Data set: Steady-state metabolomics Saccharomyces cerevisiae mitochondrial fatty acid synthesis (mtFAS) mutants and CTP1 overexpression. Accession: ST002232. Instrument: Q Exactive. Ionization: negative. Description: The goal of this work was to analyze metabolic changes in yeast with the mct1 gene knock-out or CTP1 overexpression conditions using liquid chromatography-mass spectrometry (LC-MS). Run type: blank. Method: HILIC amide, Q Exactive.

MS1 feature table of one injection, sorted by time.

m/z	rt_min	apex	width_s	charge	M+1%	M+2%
281.115	2.09	2.3e6	1	-	-	-
211.099	2.09	2.2e6	2	-	-	-
209.083	2.09	2.2e6	2	-	-	-
307.142	2.09	2.2e6	2	-	-	-
317.127	2.09	2.2e6	1	-	-	-
277.095	2.09	2.1e6	1	-	-	-
238.110	2.09	2.1e6	1	-	-	-
228.100	2.09	2.0e6	1	-	-	-
344.137	2.09	2.0e6	1	-	-	-
236.094	2.09	1.9e6	1	-	-	-
154.041	2.09	1.9e6	4	-	-	-
331.142	2.09	1.9e6	2	-	-	-
321.122	2.09	1.9e6	1	-	-	-
308.126	2.09	1.9e6	1	-	-	-
304.131	2.09	1.9e6	1	-	-	-
252.089	2.09	1.8e6	2	-	-	-
281.127	2.09	1.8e6	1	-	-	-
279.100	2.09	1.8e6	2	-	-	-
122.073	2.09	1.8e6	1	-	-	-
267.111	2.09	1.8e6	3	-	-	-
318.122	2.09	1.7e6	1	-	-	-
323.137	2.09	1.7e6	2	-	-	-
227.094	2.09	1.6e6	1	-	-	-
137.083	2.09	1.5e6	2	-	-	-
283.131	2.09	1.5e6	2	-	-	-
261.089	2.09	1.5e6	2	-	-	-
256.095	2.09	1.5e6	2	-	-	-
307.106	2.09	1.5e6	1	-	-	-
234.078	2.09	1.4e6	1	-	-	-
335.137	2.09	1.4e6	4	-	-	-
320.126	2.09	1.4e6	2	-	-	-
292.095	2.09	1.3e6	2	-	-	-
306.111	2.09	1.3e6	1	-	-	-
145.041	2.09	1.3e6	3	-	-	-
190.110	2.09	1.2e6	1	-	-	-
184.071	2.09	1.1e6	7	-	-	-
147.076	2.09	1.1e6	2	-	-	-
232.120	2.09	1.1e6	1	-	-	-
348.132	2.09	1.1e6	2	-	-	-
310.142	2.09	1.0e6	2	-	-	-
148.088	2.09	1.0e6	1	-	-	-
217.109	2.09	1.0e6	4	-	-	-
121.056	2.09	1.0e6	3	-	-	-
182.072	2.09	9.4e5	4	-	-	-
107.062	2.09	9.4e5	3	-	-	-
248.069	2.09	8.8e5	3	-	-	-
274.085	2.09	8.5e5	3	-	-	-
270.100	2.09	8.5e5	8	-	-	-
190.082	2.09	8.2e5	3	-	-	-
229.092	2.09	7.9e5	5	-	-	-
152.003	2.10	7.7e5	2	-	-	-
157.124	2.12	3.3e6	3	-	-	-
81.046	2.13	3.4e6	3	-	-	-
295.106	2.13	8.5e5	2	-	-	-
275.105	2.13	8.2e5	2	-	-	-
137.060	2.13	8.1e5	13	-	-	-
278.079	2.13	7.8e5	2	-	-	-
267.136	2.14	9.4e5	2	-	-	-
255.136	2.14	8.1e5	2	-	-	-
162.050	2.15	8.1e5	13	-	-	-
118.045	2.16	1.0e6	11	-	-	-
157.060	2.16	7.9e5	7	-	-	-
145.016	2.16	3.2e6	2	-	-	-
144.044	2.16	3.0e6	7	-	-	-
103.018	2.16	1.9e6	2	-	-	-
142.016	2.16	1.6e6	5	-	-	-
184.027	2.16	1.3e6	8	-	-	-
166.016	2.17	9.7e5	6	-	-	-
187.026	2.17	8.0e5	7	-	-	-
253.145	2.17	3.0e6	1	-	-	-
187.099	2.18	2.2e6	1	-	-	-
190.110	2.18	8.7e5	4	-	-	-
278.116	2.18	3.8e6	1	-	-	-
214.110	2.18	3.6e6	1	-	-	-
305.127	2.18	3.3e6	1	-	-	-
254.116	2.18	3.1e6	1	-	-	-
175.099	2.18	3.0e6	2	-	-	-
280.132	2.18	2.9e6	1	-	-	-
293.127	2.18	2.6e6	1	-	-	-
317.127	2.18	2.6e6	1	-	-	-
263.105	2.18	2.6e6	1	-	-	-
253.121	2.18	2.6e6	1	-	-	-
215.105	2.18	2.6e6	1	-	-	-
290.116	2.18	2.5e6	1	-	-	-
292.132	2.18	2.4e6	1	-	-	-
344.137	2.18	2.4e6	1	-	-	-
307.142	2.18	2.4e6	2	-	-	-
268.132	2.18	2.3e6	1	-	-	-
303.111	2.18	2.2e6	2	-	-	-
319.142	2.18	2.1e6	1	-	-	-
332.138	2.18	2.0e6	1	-	-	-
280.095	2.18	1.8e6	8	-	-	-
346.153	2.18	1.8e6	1	-	-	-
308.127	2.18	1.7e6	2	-	-	-
320.137	2.18	1.7e6	1	-	-	-
334.153	2.18	1.7e6	1	-	-	-
267.111	2.18	1.6e6	2	-	-	-
309.122	2.18	1.6e6	2	-	-	-
242.116	2.18	1.4e6	4	-	-	-
279.100	2.18	1.4e6	2	-	-	-
